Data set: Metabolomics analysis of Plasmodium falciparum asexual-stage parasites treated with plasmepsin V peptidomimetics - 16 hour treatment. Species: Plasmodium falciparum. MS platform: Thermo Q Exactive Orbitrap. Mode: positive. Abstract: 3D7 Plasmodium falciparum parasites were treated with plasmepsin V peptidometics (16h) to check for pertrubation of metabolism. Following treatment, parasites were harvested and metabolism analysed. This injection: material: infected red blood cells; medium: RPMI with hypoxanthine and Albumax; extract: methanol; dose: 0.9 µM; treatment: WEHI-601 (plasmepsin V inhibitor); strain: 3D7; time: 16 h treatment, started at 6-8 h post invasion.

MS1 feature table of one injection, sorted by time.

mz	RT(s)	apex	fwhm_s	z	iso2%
768.922	246	3.4e5	8	-	-
788.379	246	3.4e5	6	-	-
788.494	247	3.8e5	6	-	-
620.483	247	3.6e5	11	-	-
711.346	247	3.5e5	8	-	-
820.541	247	3.4e5	15	-	-
730.013	247	3.3e5	8	-	-
310.310	247	3.1e5	29	-	-
608.385	247	2.6e5	6	-	-
650.208	248	4.2e5	16	-	-
681.425	248	3.9e5	15	-	-
288.253	248	3.6e5	10	-	-
684.619	248	3.6e5	9	-	-
664.419	248	3.5e5	7	-	-
829.641	248	3.5e5	16	-	-
744.247	249	4.2e5	12	-	-
741.341	249	3.8e5	6	-	-
336.289	249	3.3e5	7	-	-
768.697	249	3.2e5	6	-	-
686.314	249	3.0e5	7	-	-
725.453	249	2.9e5	9	-	-
660.324	249	2.7e5	8	-	-
656.306	250	4.0e5	6	-	-
715.004	250	4.0e5	18	-	-
802.125	250	4.0e5	9	-	-
702.441	250	4.0e5	15	-	-
780.109	250	3.8e5	10	-	-
619.091	250	3.1e5	6	-	-
728.560	250	3.1e5	16	-	-
707.142	250	3.1e5	10	-	-
660.597	250	2.9e5	7	-	-
773.815	251	3.5e5	5	-	-
732.404	251	3.4e5	23	-	-
280.263	251	2.9e5	20	-	-
648.500	251	3.7e5	9	-	-
719.673	251	3.5e5	10	-	-
90.409	251	3.4e5	23	-	-
749.022	251	3.0e5	7	-	-
646.740	251	2.8e5	9	-	-
651.632	252	3.4e5	9	-	-
360.323	252	2.7e5	44	-	-
347.159	252	2.7e5	14	-	-
754.471	253	3.2e5	6	-	-
654.611	253	2.9e5	9	-	-
694.134	253	2.6e5	10	-	-
693.835	254	3.8e5	14	-	-
698.139	254	3.6e5	6	-	-
706.587	254	3.3e5	6	-	-
770.607	254	2.6e5	9	-	-
783.493	254	2.3e5	6	-	-
672.220	254	1.9e5	8	-	-
652.321	255	3.8e5	6	-	-
690.433	255	3.2e5	6	-	-
631.898	255	3.1e5	10	-	-
336.325	255	2.0e5	15	-	-
757.619	255	1.9e5	6	-	-
648.860	255	1.7e5	7	-	-
661.416	256	3.6e5	5	-	-
661.528	256	3.4e5	9	-	-
754.028	256	3.1e5	6	-	-
680.823	256	2.1e5	6	-	-
447.383	256	1.8e5	13	-	-
693.635	257	4.2e5	6	-	-
355.714	257	3.4e5	7	2	-
778.575	257	3.4e5	18	-	-
208.097	257	3.1e5	19	-	-
623.393	257	2.9e5	6	-	-
762.504	257	2.0e5	10	-	-
87.063	257	1.5e5	18	-	-
672.422	258	3.5e5	6	-	-
552.402	258	3.4e5	18	-	-
87.176	258	2.6e5	10	-	-
207.159	258	1.7e5	9	-	-
624.394	259	2.2e5	8	-	-
790.553	259	1.7e5	11	-	-
788.504	259	1.3e5	7	-	-
654.314	260	4.0e5	3	-	-
768.593	260	2.9e5	15	-	-
654.508	260	1.8e5	10	-	-
480.308	261	3.6e5	13	-	-
656.305	261	3.5e5	6	-	-
685.766	261	2.3e5	8	-	-
624.485	262	3.0e5	6	-	-
90.409	262	2.6e5	45	-	-
727.562	262	2.3e5	14	-	-
765.523	262	2.3e5	8	-	-
809.650	262	2.2e5	18	-	-
628.758	262	1.7e5	6	-	-
90.520	262	1.6e5	18	-	-
502.291	263	3.7e5	14	-	-
700.330	263	3.3e5	5	-	-
480.212	263	3.0e5	5	-	-
545.341	263	2.2e5	12	-	-
210.112	263	1.9e5	15	-	-
805.553	263	1.7e5	19	-	-
524.274	263	1.5e5	10	-	-
684.728	263	1.4e5	7	-	-
623.595	263	1.3e5	8	-	-
398.373	263	1.1e5	10	-	-
568.334	263	3.2e5	16	-	-
540.304	263	3.1e5	14	-	-
266.172	263	2.5e5	7	-	-
652.593	263	2.3e5	8	-	-
790.542	263	2.1e5	30	-	-
833.649	263	2.1e5	26	-	-
478.293	263	1.9e5	3	-	-
834.525	263	1.0e5	11	-	-
532.337	263	9.0e4	9	-	-
89.842	263	7.0e4	19	-	-
644.316	264	3.4e5	3	-	-
836.669	264	2.6e5	8	-	-
502.326	264	2.0e5	6	-	-
757.618	264	1.8e5	6	-	-
340.348	264	1.6e5	11	-	-
761.513	264	8.8e4	8	-	-
508.341	264	7.1e4	6	-	-
476.275	264	6.7e4	16	-	-
547.356	265	3.6e5	18	-	-
542.321	265	3.4e5	6	-	-
801.681	265	3.3e5	23	-	-
251.185	265	3.0e5	9	-	-
273.167	265	2.6e5	7	-	-
214.180	265	2.5e5	16	-	-
398.326	265	2.2e5	7	-	-
166.050	265	2.1e5	9	-	-
286.128	265	2.0e5	4	-	-
662.816	265	1.6e5	6	-	-
184.074	265	1.5e5	27	-	-
405.165	265	9.0e4	7	-	-
178.086	265	7.1e4	18	-	-
508.375	266	3.2e5	10	-	-
817.705	266	3.1e5	38	-	-
488.311	266	2.0e5	7	-	-
685.875	266	1.8e5	7	-	-
163.133	266	1.5e5	13	-	-
712.426	266	1.5e5	9	-	-
415.361	266	1.5e5	6	-	-
711.542	266	1.4e5	6	-	-
336.290	266	1.4e5	9	-	-
278.247	266	7.8e4	10	-	-
214.090	266	5.7e4	8	-	-
636.553	266	5.6e4	7	-	-
90.185	266	4.9e4	17	-	-
482.359	267	4.2e5	12	1	-
355.368	267	3.0e5	5	-	-
482.323	267	2.8e5	11	-	-
839.694	267	2.0e5	29	-	-
510.391	267	1.9e5	12	-	-
511.358	267	1.6e5	11	-	-
386.325	267	1.5e5	7	-	-
179.106	267	1.5e5	4	-	-
800.669	267	1.4e5	16	-	-
152.070	267	1.3e5	16	-	-
813.545	267	1.3e5	11	-	-
209.164	267	8.0e4	9	-	-
200.164	267	6.8e4	8	-	-
87.518	267	5.1e4	21	-	-
648.227	268	1.5e5	8	-	-
774.536	268	1.5e5	19	-	-
90.633	268	7.3e4	20	-	-
454.295	269	3.0e5	13	1	-
494.324	269	2.6e5	7	-	-
337.115	269	1.8e5	7	-	-
733.612	269	1.3e5	15	-	-
504.305	269	1.3e5	12	-	-
778.826	269	1.1e5	5	-	-
828.548	269	1.1e5	7	-	-
836.676	270	3.5e5	14	-	-
216.196	270	2.6e5	13	-	-
270.097	270	1.9e5	4	-	-
372.310	270	1.9e5	13	-	-
300.107	270	1.9e5	6	-	-
646.613	270	1.8e5	45	-	-
87.735	270	1.5e5	7	-	-
468.342	270	1.4e5	13	-	-
737.575	270	1.3e5	7	-	-
833.581	270	1.1e5	20	-	-
789.541	270	6.2e4	8	-	-
301.118	271	3.1e5	8	-	-
240.086	271	2.6e5	9	-	-
684.929	271	1.9e5	7	-	-
791.625	271	1.8e5	6	-	-
566.319	271	1.4e5	13	-	-
255.113	271	1.3e5	14	-	-
483.327	271	6.9e4	7	-	-
355.125	272	2.9e5	7	-	-
838.684	272	1.8e5	20	-	-
87.511	272	1.4e5	7	-	-
718.589	272	9.1e4	7	-	-
87.063	272	6.9e4	11	-	-
690.323	272	5.5e4	5	-	-
632.099	273	1.5e5	7	-	-
638.568	273	1.0e5	10	-	-
727.562	274	1.9e5	6	-	-
230.174	274	1.7e5	6	-	-
777.559	274	1.3e5	21	-	-
212.164	274	1.2e5	7	-	-
149.117	274	6.5e4	8	-	-
90.066	274	5.8e4	14	-	-
331.755	275	1.2e5	8	-	-
